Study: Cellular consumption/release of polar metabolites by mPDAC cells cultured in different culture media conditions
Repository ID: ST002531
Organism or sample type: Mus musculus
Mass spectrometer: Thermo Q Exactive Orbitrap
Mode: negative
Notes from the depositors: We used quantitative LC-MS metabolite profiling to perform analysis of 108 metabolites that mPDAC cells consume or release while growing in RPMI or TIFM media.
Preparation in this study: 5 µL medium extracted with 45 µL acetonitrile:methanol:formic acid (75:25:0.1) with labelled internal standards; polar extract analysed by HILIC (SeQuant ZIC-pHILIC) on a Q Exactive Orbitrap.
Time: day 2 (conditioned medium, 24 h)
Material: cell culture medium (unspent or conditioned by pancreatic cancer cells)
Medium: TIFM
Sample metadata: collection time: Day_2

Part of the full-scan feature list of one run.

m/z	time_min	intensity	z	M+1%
199.085	8.18	4.5e5	-	-
105.039	8.18	4.1e5	-	-
76.971	8.18	2.9e5	-	-
425.126	8.18	2.8e5	-	-
178.061	8.20	7.3e5	-	-
156.070	8.20	5.3e5	-	-
156.098	8.20	3.6e5	-	-
337.155	8.22	9.2e5	-	-
156.062	8.22	4.9e5	-	-
180.068	8.24	2.3e6	1	12
269.096	8.24	1.0e6	-	-
156.086	8.24	5.8e5	-	-
270.092	8.26	4.1e6	1	3
105.020	8.26	1.4e6	1	4
95.981	8.26	4.8e5	-	-
94.981	8.30	1.2e7	1	0
262.107	8.30	4.0e5	-	-
84.010	8.32	2.5e6	-	-
104.000	8.34	1.8e6	-	-
338.032	8.36	1.1e6	1	11
170.998	8.36	3.8e5	-	-
222.100	8.48	7.6e5	1	8
101.025	8.50	2.7e5	1	5
194.908	8.52	1.3e6	-	-
235.956	8.52	5.2e5	-	-
96.971	8.52	4.9e5	-	-
94.981	8.54	1.1e7	-	-
84.010	8.54	2.6e6	-	-
173.959	8.54	6.1e5	1	14
174.956	8.54	4.0e5	-	-
76.971	8.54	3.1e5	-	-
172.959	8.56	6.4e6	-	-
182.086	8.62	5.7e6	-	-
104.000	8.64	1.5e6	-	-
94.981	8.66	1.1e7	-	-
154.949	8.66	4.4e5	-	-
135.031	8.68	8.4e5	1	4
139.044	8.68	5.0e5	-	-
343.024	8.68	2.8e5	1	10
169.057	8.70	5.3e5	-	-
310.905	8.72	3.2e5	-	-
297.088	8.74	5.7e5	-	-
95.981	8.74	4.6e5	-	-
232.927	8.76	8.7e5	-	-
100.986	8.76	4.7e5	-	-
76.971	8.76	2.8e5	-	-
167.023	8.80	1.3e6	1	5
80.917	8.82	1.1e6	-	-
96.971	8.82	1.1e6	-	-
78.920	8.82	1.0e6	-	-
332.862	8.86	7.1e5	1	14
330.864	8.86	6.4e5	1	17
142.918	8.88	9.2e5	-	-
140.920	8.88	9.1e5	-	-
80.917	8.90	1.5e6	-	-
253.886	8.90	3.6e5	-	-
254.884	8.92	4.4e6	-	-
252.886	8.92	4.2e6	-	-
255.884	8.92	3.9e5	1	14
76.971	8.92	2.7e5	-	-
98.968	8.94	9.3e6	-	-
96.970	8.96	5.3e7	-	-
238.963	8.98	4.1e5	-	-
236.965	8.98	4.0e5	-	-
286.914	9.00	2.9e6	-	-
209.936	9.00	2.2e6	1	11
288.911	9.00	1.2e6	-	-
217.050	9.00	4.8e5	1	12
287.914	9.00	4.1e5	-	-
268.903	9.00	3.9e5	-	-
208.936	9.02	2.3e7	-	-
210.933	9.02	9.6e6	-	-
157.038	9.04	1.1e7	1	4
193.015	9.04	3.0e6	1	4
245.045	9.04	1.5e6	1	9
192.056	9.04	6.2e5	-	-
212.930	9.04	4.9e5	-	-
260.054	9.04	2.8e5	1	20
194.053	9.06	2.8e5	-	-
96.974	9.08	1.1e6	-	-
96.977	9.08	3.8e5	-	-
96.962	9.08	3.4e5	-	-
312.911	9.10	1.2e6	-	-
128.893	9.10	4.7e5	-	-
96.970	9.12	1.6e8	1	1
128.036	9.12	1.6e6	1	7
329.925	9.12	5.8e5	-	-
198.956	9.12	3.4e5	-	-
330.922	9.14	2.2e6	1	22
92.929	9.14	8.1e5	-	-
133.053	9.14	7.2e5	-	-
72.944	9.14	5.7e5	-	-
314.908	9.14	5.2e5	1	20
252.943	9.14	4.1e5	1	22
311.914	9.14	3.7e5	-	-
117.020	9.14	3.7e5	-	-
132.869	9.14	3.2e5	-	-
70.947	9.14	2.8e5	-	-
94.926	9.16	6.3e5	-	-
130.890	9.16	5.8e5	1	12
96.975	9.16	4.2e5	-	-
313.911	9.16	3.7e5	-	-
100.972	9.16	3.2e5	-	-
96.968	9.18	9.7e5	-	-
98.974	9.18	8.8e5	-	-
96.974	9.19	1.2e6	-	-
96.979	9.19	3.2e5	-	-
150.032	9.19	2.8e5	-	-
98.975	9.21	6.6e5	-	-
96.960	9.21	3.6e5	-	-
130.958	9.23	2.5e6	-	-
132.955	9.23	8.3e5	-	-
319.009	9.23	6.4e5	1	14
210.101	9.23	5.3e5	-	-
136.893	9.23	4.4e5	-	-
199.807	9.23	3.8e5	-	-
283.032	9.23	3.2e5	-	-
215.035	9.25	4.5e7	1	6
221.055	9.25	1.3e7	-	-
223.052	9.25	4.4e6	-	-
134.896	9.25	1.3e6	-	-
197.810	9.25	6.5e5	-	-
220.051	9.25	6.2e5	-	-
195.813	9.25	5.0e5	-	-
170.835	9.27	2.7e5	-	-
215.024	9.29	3.3e5	-	-
98.968	9.33	1.8e7	-	-
94.981	9.33	1.1e7	-	-
118.052	9.37	1.0e7	1	3
84.010	9.37	3.1e6	-	-
122.065	9.37	5.1e5	-	-
94.981	9.39	1.2e7	-	-
76.971	9.39	3.2e5	-	-
130.063	9.41	6.4e6	-	-
88.041	9.41	2.2e6	-	-
205.037	9.41	4.4e5	1	11
154.063	9.43	6.9e6	1	5
160.084	9.45	1.6e6	-	-
298.117	9.45	8.6e5	1	15
334.128	9.45	6.7e5	1	12
340.149	9.45	4.1e5	-	-
88.041	9.49	2.3e7	-	-
299.159	9.49	3.1e5	-	-
94.981	9.51	1.2e7	-	-
318.099	9.51	2.1e6	1	9
171.008	9.51	1.1e6	1	3
129.020	9.51	4.8e5	-	-
91.051	9.53	6.0e5	-	-
76.971	9.53	3.4e5	-	-
130.063	9.55	2.2e7	1	4
373.129	9.55	6.8e5	-	-
366.112	9.55	3.2e5	-	-
367.108	9.57	1.2e6	1	16
261.134	9.57	3.1e5	-	-
88.041	9.59	2.4e7	1	3
91.051	9.59	8.0e5	-	-
94.981	9.61	1.3e7	-	-
96.971	9.63	1.1e7	-	-
310.128	9.63	7.7e5	1	12
170.059	9.63	3.1e5	-	-
84.010	9.67	3.2e6	-	-
113.025	9.67	8.4e5	1	4
161.047	9.67	8.2e5	-	-
242.054	9.67	7.4e5	1	9
101.025	9.67	7.3e5	1	4
119.036	9.67	7.1e5	-	-
92.035	9.67	5.0e5	-	-
143.036	9.67	4.3e5	1	8
71.014	9.67	3.3e5	-	-
118.042	9.67	3.1e5	-	-
94.981	9.69	1.3e7	-	-
179.058	9.69	3.3e6	1	7
89.025	9.69	1.8e6	-	-
185.078	9.69	9.0e5	-	-
359.123	9.69	6.0e5	1	15
365.143	9.69	3.4e5	1	8
208.936	9.71	8.0e5	-	-
210.933	9.73	3.1e5	-	-
325.128	9.75	1.1e6	1	10
330.145	9.75	3.9e5	-	-
167.067	9.77	8.4e5	-	-
331.148	9.77	3.1e5	1	11
104.000	9.78	1.5e6	-	-
310.094	9.78	6.2e5	-	-
304.073	9.80	2.2e6	1	9
271.006	9.80	3.6e5	-	-
126.004	9.82	7.1e5	-	-
165.021	9.82	2.8e5	1	9
307.077	9.82	2.7e5	-	-
145.063	9.84	1.6e7	1	5
94.981	9.84	1.3e7	-	-
127.052	9.84	3.0e5	-	-
150.080	9.86	5.8e6	-	-
270.079	9.86	4.1e5	1	7
124.012	9.86	3.9e5	-	-
79.958	9.88	4.1e5	-	-
127.012	9.90	1.3e7	-	-
124.003	9.90	4.9e5	-	-
124.008	9.94	6.7e7	1	1
104.000	9.94	1.2e6	-	-
